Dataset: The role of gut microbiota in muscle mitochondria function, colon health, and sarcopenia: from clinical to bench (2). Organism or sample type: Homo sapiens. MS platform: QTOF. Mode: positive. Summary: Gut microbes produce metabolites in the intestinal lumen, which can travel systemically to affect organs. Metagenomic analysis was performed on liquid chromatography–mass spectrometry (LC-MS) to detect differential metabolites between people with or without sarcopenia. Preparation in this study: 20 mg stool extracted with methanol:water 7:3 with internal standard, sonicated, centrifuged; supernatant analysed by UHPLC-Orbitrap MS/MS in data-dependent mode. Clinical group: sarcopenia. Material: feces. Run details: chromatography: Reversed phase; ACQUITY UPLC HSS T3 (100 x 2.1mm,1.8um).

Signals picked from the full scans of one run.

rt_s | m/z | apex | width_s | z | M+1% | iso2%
92 | 335.2 | 2.8e2 | 2 | - | - | -
92 | 202.1 | 2.5e2 | 5 | - | - | -
93 | 165.1 | 2.2e3 | 15 | 1 | 17 | -
93 | 190.9 | 2.0e3 | 4 | - | - | -
93 | 206.0 | 5.7e2 | 4 | - | - | -
93 | 247.0 | 4.8e2 | 5 | - | - | -
93 | 85.0 | 2.7e2 | 3 | - | - | -
93 | 296.1 | 5.1e2 | 8 | - | - | -
93 | 231.1 | 3.5e2 | 7 | - | - | -
94 | 266.1 | 9.7e2 | 7 | - | - | -
94 | 153.0 | 9.4e2 | 5 | - | - | -
94 | 256.1 | 5.7e2 | 7 | - | - | -
94 | 283.2 | 4.5e2 | 7 | - | - | -
94 | 362.1 | 4.2e2 | 5 | - | - | -
94 | 69.5 | 3.2e2 | 3 | - | - | -
94 | 251.1 | 3.1e2 | 5 | - | - | -
94 | 245.2 | 2.1e3 | 6 | - | - | -
94 | 243.1 | 2.0e3 | 4 | - | - | -
94 | 183.1 | 1.5e3 | 2 | - | - | -
94 | 143.0 | 9.6e2 | 27 | - | - | -
94 | 101.0 | 6.4e2 | 9 | - | - | -
94 | 169.1 | 4.2e2 | 3 | - | - | -
94 | 91.1 | 3.0e2 | 4 | - | - | -
94 | 288.2 | 2.6e2 | 3 | - | - | -
95 | 297.1 | 1.2e3 | 5 | 1 | 31 | -
95 | 238.1 | 8.8e2 | 7 | - | - | -
95 | 290.1 | 5.7e2 | 9 | - | - | -
95 | 141.1 | 4.4e2 | 5 | - | - | -
95 | 224.1 | 4.4e2 | 3 | - | - | -
95 | 303.2 | 3.9e2 | 7 | - | - | -
95 | 247.2 | 2.8e2 | 4 | - | - | -
95 | 152.1 | 9.9e2 | 3 | - | - | -
95 | 240.1 | 9.8e2 | 4 | - | - | -
95 | 103.0 | 8.3e2 | 103 | - | - | -
95 | 195.1 | 7.3e2 | 2 | - | - | -
95 | 158.1 | 3.8e2 | 9 | - | - | -
95 | 123.1 | 3.0e2 | 3 | - | - | -
96 | 244.1 | 1.6e3 | 7 | - | - | -
96 | 181.1 | 9.7e2 | 4 | - | - | -
96 | 279.1 | 9.1e2 | 7 | - | - | -
